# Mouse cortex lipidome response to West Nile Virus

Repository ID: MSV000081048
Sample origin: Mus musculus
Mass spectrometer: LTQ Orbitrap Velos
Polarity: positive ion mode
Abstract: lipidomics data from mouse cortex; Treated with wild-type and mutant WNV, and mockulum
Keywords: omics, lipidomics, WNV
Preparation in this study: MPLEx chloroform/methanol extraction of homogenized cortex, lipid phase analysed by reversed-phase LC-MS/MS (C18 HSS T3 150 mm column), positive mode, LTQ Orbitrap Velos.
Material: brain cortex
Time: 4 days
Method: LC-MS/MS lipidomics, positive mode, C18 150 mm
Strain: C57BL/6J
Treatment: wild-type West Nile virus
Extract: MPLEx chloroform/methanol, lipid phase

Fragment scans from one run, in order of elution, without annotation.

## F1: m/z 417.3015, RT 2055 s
170.0778 = 10.3 / 206.0024 = 26.5 / 212.1839 = 3.8 / 214.1578 = 3.1 / 278.2964 = 4.0 / 304.2804 = 3.2 / 334.1875 = 51.1 / 399.4066 = 2.8 / 400.2457 = 100.0 / 417.3032 = 51.1

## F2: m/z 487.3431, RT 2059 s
206.0943 = 5.7 / 208.1686 = 5.1 / 348.3442 = 25.1 / 386.4155 = 5.7 / 404.3203 = 24.4 / 441.4209 = 4.1 / 442.3781 = 6.7 / 469.3706 = 50.4 / 470.3510 = 100.0 / 471.5031 = 5.9

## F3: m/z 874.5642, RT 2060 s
227.1694 = 18.2 / 564.3293 = 12.8 / 689.7208 = 92.0 / 727.8617 = 11.5 / 761.5759 = 12.8 / 776.6956 = 16.4 / 787.5183 = 31.4 / 789.4050 = 26.0 / 856.5703 = 100.0 / 865.3099 = 17.4

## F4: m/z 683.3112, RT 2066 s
309.2347 = 2.7 / 563.6204 = 2.4 / 585.6888 = 2.5 / 638.4349 = 16.5 / 664.8970 = 4.6 / 666.3076 = 100.0

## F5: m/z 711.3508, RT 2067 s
425.2735 = 12.3 / 470.0751 = 13.2 / 591.5752 = 19.2 / 612.7476 = 42.9 / 613.5730 = 30.7 / 626.1112 = 12.5 / 653.3702 = 100.0 / 666.3380 = 73.4 / 681.1519 = 14.3 / 692.8052 = 39.7

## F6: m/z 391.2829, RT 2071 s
113.0834 = 26.2 / 148.9388 = 100.0 / 166.9005 = 18.9 / 260.9772 = 21.3 / 275.2335 = 3.0 / 279.0784 = 97.1 / 373.3785 = 3.0

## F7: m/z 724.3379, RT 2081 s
583.5769 = 10.5 / 625.5744 = 100.0 / 626.6638 = 19.1 / 661.8197 = 16.7 / 663.8472 = 12.2 / 665.4362 = 15.1 / 679.5748 = 12.5 / 705.8140 = 18.5 / 706.5835 = 32.8 / 715.6727 = 9.8

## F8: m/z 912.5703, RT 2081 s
124.9371 = 12.3 / 176.9922 = 15.6 / 373.2108 = 6.9 / 385.2743 = 17.6 / 509.2035 = 100.0 / 510.2063 = 89.7 / 527.2131 = 56.1 / 528.2170 = 55.3 / 584.2438 = 7.3 / 825.5409 = 9.1

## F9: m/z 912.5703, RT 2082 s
385.2903 = 62.2 / 509.2287 = 100.0 / 510.2266 = 59.8 / 511.2379 = 6.3 / 527.4036 = 3.2 / 528.2650 = 4.5 / 825.6272 = 6.8 / 849.5032 = 2.7 / 867.6028 = 6.0 / 894.6473 = 3.8

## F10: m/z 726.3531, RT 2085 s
285.2310 = 2.8 / 288.3059 = 3.4 / 343.3386 = 4.7 / 605.5889 = 11.1 / 606.6508 = 6.0 / 627.5770 = 100.0 / 628.6239 = 74.5 / 653.5806 = 6.2 / 708.6801 = 6.6 / 709.5044 = 18.2

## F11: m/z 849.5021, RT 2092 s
311.2991 = 8.5 / 385.1712 = 100.0 / 387.1871 = 7.3 / 521.3185 = 16.3 / 639.5195 = 9.0 / 662.5631 = 7.9 / 664.6387 = 25.2 / 775.4666 = 17.0 / 791.7551 = 9.4 / 831.6896 = 63.1

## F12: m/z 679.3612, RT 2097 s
430.3910 = 16.5 / 464.1051 = 13.0 / 594.0130 = 31.0 / 606.3967 = 53.8 / 616.7686 = 12.3 / 619.3262 = 14.9 / 621.4359 = 39.7 / 635.1108 = 46.5 / 661.3379 = 100.0 / 662.4637 = 83.3

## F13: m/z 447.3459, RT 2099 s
141.0947 = 15.7 / 170.0965 = 2.5 / 289.2190 = 27.8 / 307.1431 = 8.7 / 362.0965 = 3.0 / 387.4182 = 2.9 / 402.4597 = 3.4 / 429.3027 = 100.0 / 430.2856 = 15.7 / 431.1617 = 10.8

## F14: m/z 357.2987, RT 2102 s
115.0311 = 25.7 / 133.0103 = 18.9 / 225.0872 = 10.2 / 227.1822 = 26.0 / 245.2325 = 100.0 / 269.0516 = 10.6 / 312.3154 = 12.7 / 339.2018 = 21.9 / 340.3243 = 39.3 / 357.3011 = 31.6

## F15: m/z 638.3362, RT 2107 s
128.9528 = 5.2 / 337.0226 = 5.6 / 393.0871 = 8.8 / 394.0878 = 5.6 / 470.1249 = 3.8 / 525.1809 = 11.0 / 526.1819 = 34.5 / 581.2430 = 9.5 / 582.2452 = 100.0 / 621.3097 = 15.1

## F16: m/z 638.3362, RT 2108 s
526.2195 = 3.9 / 581.2327 = 13.1 / 582.2876 = 100.0 / 621.3513 = 52.5 / 622.0651 = 2.5

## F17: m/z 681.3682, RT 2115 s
415.3969 = 37.0 / 583.5285 = 72.9 / 592.7141 = 29.6 / 595.9026 = 50.7 / 621.3875 = 92.8 / 622.2931 = 100.0 / 622.9973 = 25.0 / 636.8374 = 41.7 / 641.8223 = 36.0 / 662.7062 = 50.7

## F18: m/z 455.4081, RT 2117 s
223.0334 = 17.2 / 224.0121 = 11.7 / 225.0522 = 29.2 / 301.3382 = 7.0 / 380.0387 = 4.9 / 397.0806 = 9.7 / 398.2808 = 19.5 / 399.1077 = 100.0 / 400.0817 = 5.5 / 445.1071 = 6.3

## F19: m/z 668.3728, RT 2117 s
223.0514 = 12.1 / 280.1175 = 11.9 / 434.1568 = 16.2 / 435.1591 = 14.3 / 454.1251 = 13.2 / 455.1277 = 13.8 / 510.1878 = 21.5 / 511.1909 = 33.8 / 622.3135 = 11.1 / 623.3157 = 100.0

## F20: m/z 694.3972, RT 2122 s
376.1939 = 50.8 / 437.3606 = 66.8 / 531.6229 = 56.8 / 559.2916 = 29.0 / 608.7911 = 33.8 / 637.4719 = 15.1 / 638.5242 = 100.0 / 651.5066 = 33.1 / 676.6212 = 48.1

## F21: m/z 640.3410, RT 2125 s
387.0146 = 5.5 / 393.4366 = 5.3 / 433.1648 = 15.4 / 434.1415 = 23.5 / 435.0632 = 8.7 / 455.5493 = 5.1 / 563.1891 = 4.5 / 584.2015 = 19.4 / 622.6061 = 41.3 / 623.4031 = 100.0

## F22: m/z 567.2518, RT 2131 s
273.3297 = 3.9 / 281.1432 = 4.7 / 335.3410 = 6.9 / 336.2374 = 8.5 / 377.2015 = 5.6 / 378.1918 = 6.3 / 454.1386 = 3.8 / 455.1434 = 9.7 / 510.2737 = 23.2 / 511.1861 = 100.0

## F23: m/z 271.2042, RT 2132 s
116.9805 = 6.9 / 121.0308 = 11.6 / 130.9975 = 2.8 / 159.1295 = 31.0 / 159.8306 = 4.6 / 175.0410 = 7.5 / 213.0062 = 2.7 / 215.1155 = 100.0 / 253.2352 = 4.8 / 271.2046 = 53.6

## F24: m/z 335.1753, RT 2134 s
204.9380 = 4.6 / 214.9650 = 6.6 / 222.9542 = 27.6 / 243.0417 = 35.7 / 253.2075 = 4.5 / 271.1274 = 38.6 / 277.0875 = 9.1 / 279.1361 = 100.0 / 281.1067 = 8.6 / 283.1060 = 7.1

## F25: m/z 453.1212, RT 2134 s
143.0857 = 3.4 / 159.0806 = 6.4 / 175.0157 = 5.6 / 205.0415 = 3.0 / 223.0520 = 100.0 / 241.0627 = 32.7 / 279.1149 = 11.3 / 297.1253 = 6.3 / 397.0602 = 47.7 / 453.1227 = 55.4

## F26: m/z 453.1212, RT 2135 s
222.9726 = 25.8 / 241.0035 = 2.1 / 279.1217 = 6.1 / 397.0134 = 100.0 / 398.0364 = 4.6

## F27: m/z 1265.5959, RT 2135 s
643.5516 = 59.7 / 644.4074 = 100.0 / 645.3418 = 59.7 / 646.0789 = 7.0 / 1159.4858 = 2.2 / 1221.3051 = 3.7

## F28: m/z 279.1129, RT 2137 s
197.1072 = 31.3 / 205.1281 = 14.2 / 215.1299 = 47.6 / 223.0948 = 100.0 / 243.1069 = 4.8

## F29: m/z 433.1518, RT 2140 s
193.0730 = 1.8 / 215.1430 = 7.4 / 223.0656 = 8.4 / 227.0923 = 4.1 / 245.0253 = 11.9 / 279.1255 = 30.0 / 321.0089 = 33.4 / 377.0568 = 87.9 / 378.0034 = 5.3 / 433.1510 = 100.0

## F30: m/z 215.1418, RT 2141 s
159.1177 = 100.0 / 173.1019 = 24.0 / 187.2044 = 14.7 / 197.1719 = 4.1

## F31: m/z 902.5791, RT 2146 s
509.3343 = 5.3 / 525.2954 = 4.4 / 618.2404 = 32.5 / 660.1394 = 5.7 / 815.5757 = 100.0 / 816.5862 = 29.7 / 845.2692 = 7.3 / 857.6920 = 12.1 / 881.7385 = 5.3 / 886.6328 = 6.2

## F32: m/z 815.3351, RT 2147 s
194.8841 = 15.0 / 495.1406 = 17.0 / 509.8489 = 77.2 / 531.4076 = 81.9 / 581.6135 = 59.0 / 674.4232 = 58.4 / 713.5717 = 100.0 / 717.7686 = 82.5 / 780.9034 = 37.0 / 790.4747 = 62.2

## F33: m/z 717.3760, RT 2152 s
365.3364 = 34.8 / 397.3948 = 33.0 / 502.8851 = 32.5 / 564.5787 = 36.8 / 631.9209 = 100.0 / 633.7736 = 30.1 / 659.3611 = 29.8 / 698.8815 = 25.6 / 699.5852 = 27.2 / 700.3583 = 28.5

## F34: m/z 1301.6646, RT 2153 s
826.2496 = 75.2 / 997.3689 = 20.3 / 1027.6643 = 100.0 / 1075.6019 = 30.4 / 1158.3315 = 55.2 / 1196.2928 = 78.1 / 1242.4727 = 56.2 / 1271.8383 = 99.0

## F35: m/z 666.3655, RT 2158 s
215.1426 = 3.6 / 223.0514 = 3.9 / 271.2051 = 7.2 / 279.1140 = 9.1 / 335.1761 = 10.6 / 433.1526 = 5.5 / 453.1215 = 8.7 / 509.1847 = 39.9 / 565.2468 = 11.9 / 621.3094 = 100.0

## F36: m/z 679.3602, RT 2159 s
177.1649 = 11.2 / 334.3323 = 5.7 / 492.4830 = 7.9 / 515.3554 = 11.0 / 534.1396 = 15.2 / 535.4258 = 6.9 / 598.4996 = 18.7 / 634.7627 = 11.5 / 661.4183 = 100.0 / 662.2391 = 7.8

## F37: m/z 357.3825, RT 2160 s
237.2709 = 44.7 / 241.1034 = 14.8 / 247.1959 = 66.4 / 285.1716 = 83.7 / 296.9982 = 37.8 / 329.3022 = 85.1 / 339.3374 = 100.0 / 341.8241 = 17.8

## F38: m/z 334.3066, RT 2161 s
89.0575 = 13.9 / 219.0830 = 38.5 / 221.1002 = 9.4 / 247.0371 = 16.6 / 250.2565 = 36.6 / 279.2375 = 100.0 / 288.9478 = 14.8 / 290.1382 = 28.9 / 291.1812 = 40.6 / 316.2178 = 61.7

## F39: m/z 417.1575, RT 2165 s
158.9930 = 5.7 / 164.9718 = 4.0 / 215.0553 = 17.8 / 222.9480 = 17.0 / 228.9464 = 14.9 / 271.1634 = 4.4 / 279.0279 = 54.3 / 304.9868 = 25.5 / 335.2209 = 14.5 / 361.0718 = 100.0

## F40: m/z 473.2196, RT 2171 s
361.0554 = 2.3 / 417.1490 = 100.0 / 428.3341 = 2.2 / 455.2699 = 12.8

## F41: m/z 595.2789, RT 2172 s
322.0061 = 16.2 / 531.6016 = 4.3 / 535.2545 = 3.8 / 537.1595 = 3.9 / 538.2819 = 3.2 / 539.1609 = 87.3 / 539.9857 = 2.8 / 577.4910 = 16.7 / 578.2742 = 100.0 / 578.9069 = 4.0

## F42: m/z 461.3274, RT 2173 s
206.0842 = 4.5 / 208.0978 = 9.4 / 266.2741 = 3.1 / 322.3090 = 36.6 / 323.3721 = 2.2 / 360.2649 = 10.8 / 378.2493 = 26.3 / 443.3706 = 77.7 / 444.3466 = 100.0 / 445.2874 = 10.5

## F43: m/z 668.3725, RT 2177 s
272.2084 = 4.2 / 280.1174 = 4.7 / 336.1797 = 4.9 / 454.1256 = 4.5 / 455.1271 = 3.9 / 510.1876 = 15.8 / 511.1906 = 27.0 / 567.2532 = 10.2 / 622.3132 = 11.8 / 623.3155 = 100.0

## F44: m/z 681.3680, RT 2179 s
496.3853 = 17.8 / 500.5422 = 29.6 / 561.7308 = 32.2 / 583.6191 = 42.7 / 620.9926 = 18.7 / 622.3604 = 15.2 / 636.3403 = 20.9 / 663.4575 = 17.5 / 664.1394 = 16.7 / 681.3723 = 100.0

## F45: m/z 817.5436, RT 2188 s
219.1557 = 10.1 / 576.3522 = 87.0 / 630.9851 = 4.5 / 632.3079 = 100.0 / 687.9015 = 14.7 / 688.5588 = 13.0 / 698.8699 = 5.2 / 729.5370 = 6.1 / 799.7274 = 7.4 / 800.5955 = 9.0

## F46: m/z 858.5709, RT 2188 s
110.0211 = 4.3 / 120.9658 = 17.9 / 184.0727 = 5.6 / 207.9974 = 100.0 / 487.2228 = 2.7 / 651.5353 = 17.1 / 673.5145 = 36.9 / 771.4835 = 6.6

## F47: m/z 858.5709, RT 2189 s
207.9127 = 8.4 / 509.3362 = 2.4 / 651.6015 = 12.3 / 673.5356 = 100.0 / 674.4244 = 3.1 / 760.6354 = 13.3 / 771.5707 = 48.0 / 773.4279 = 2.1 / 840.5309 = 4.4 / 858.5809 = 14.8

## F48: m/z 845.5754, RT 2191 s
219.1230 = 28.9 / 470.3058 = 9.0 / 576.3450 = 100.0 / 632.4607 = 29.1 / 686.8502 = 8.0 / 786.3948 = 36.9 / 802.7787 = 8.0 / 803.8601 = 10.4 / 827.7843 = 13.0 / 836.6990 = 7.4

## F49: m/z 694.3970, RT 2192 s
342.2870 = 55.4 / 416.6624 = 46.5 / 551.5768 = 78.9 / 608.9060 = 81.5 / 609.6711 = 45.3 / 635.4048 = 82.3 / 638.4562 = 100.0 / 641.9490 = 44.0 / 675.5865 = 49.8 / 676.8044 = 46.6

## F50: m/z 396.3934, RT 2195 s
128.9536 = 11.1 / 141.0745 = 7.7 / 158.1331 = 5.5 / 159.0793 = 10.2 / 223.0513 = 100.0 / 241.0620 = 34.2 / 382.8898 = 5.8

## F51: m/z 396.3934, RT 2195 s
223.0815 = 100.0 / 226.9712 = 25.5 / 241.0189 = 26.8 / 257.8802 = 37.4 / 262.1478 = 19.7 / 310.9870 = 63.2 / 336.2687 = 29.9 / 351.3408 = 19.9 / 378.3937 = 50.5 / 379.1832 = 70.0

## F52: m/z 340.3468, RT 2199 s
242.2538 = 2.3 / 255.2613 = 2.2 / 256.2978 = 2.6 / 270.1916 = 3.6 / 284.3260 = 2.5 / 303.2878 = 3.7 / 304.3392 = 2.5 / 305.3615 = 51.9 / 322.2798 = 5.7 / 323.2886 = 100.0

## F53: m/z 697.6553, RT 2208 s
295.1947 = 7.6 / 578.5198 = 11.7 / 600.6191 = 100.0 / 630.2563 = 6.1 / 635.5356 = 6.6 / 640.0050 = 13.0 / 653.4314 = 6.7 / 656.5762 = 8.4 / 680.5854 = 21.7 / 681.4155 = 26.3

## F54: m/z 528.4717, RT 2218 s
423.4518 = 31.1 / 447.4906 = 24.1 / 465.3885 = 77.1 / 468.2365 = 32.7 / 470.5034 = 58.4 / 482.9258 = 22.3 / 483.5352 = 75.4 / 484.4974 = 28.9 / 510.3596 = 100.0 / 511.4733 = 82.5

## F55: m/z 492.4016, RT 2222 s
270.1763 = 80.2 / 289.1971 = 2.7 / 292.1681 = 5.4 / 298.3566 = 2.8 / 429.3156 = 5.5 / 434.1328 = 2.9 / 447.3270 = 100.0 / 474.3589 = 20.4 / 475.2530 = 5.5 / 484.1021 = 2.7

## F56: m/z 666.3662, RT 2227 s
215.1425 = 3.3 / 223.0513 = 4.2 / 271.2051 = 7.7 / 279.1139 = 9.8 / 335.1761 = 10.2 / 433.1530 = 5.7 / 453.1216 = 7.3 / 509.1846 = 41.5 / 565.2465 = 12.7 / 621.3094 = 100.0

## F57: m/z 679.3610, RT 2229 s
373.4557 = 11.7 / 383.6720 = 13.4 / 547.4838 = 11.4 / 567.7214 = 20.9 / 602.8597 = 12.9 / 617.8159 = 11.4 / 619.2130 = 14.1 / 634.4723 = 19.5 / 661.6949 = 48.4 / 662.5364 = 100.0

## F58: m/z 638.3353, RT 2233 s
432.2065 = 2.8 / 525.9799 = 2.9 / 579.9452 = 2.7 / 581.3314 = 12.4 / 582.2621 = 100.0 / 620.5768 = 5.3

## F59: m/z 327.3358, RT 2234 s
95.0855 = 6.0 / 98.9840 = 100.0 / 128.9540 = 9.0 / 153.0681 = 5.5 / 164.9201 = 15.0 / 174.9919 = 24.3 / 215.0700 = 6.8 / 233.0354 = 18.8 / 239.0585 = 5.2 / 251.0476 = 5.6

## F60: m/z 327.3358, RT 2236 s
137.0822 = 5.5 / 174.9557 = 9.7 / 244.9661 = 7.0 / 250.9973 = 100.0 / 253.2238 = 5.3 / 263.1886 = 5.0 / 267.2186 = 8.2 / 268.2048 = 7.8 / 281.2425 = 20.4 / 309.1521 = 20.8
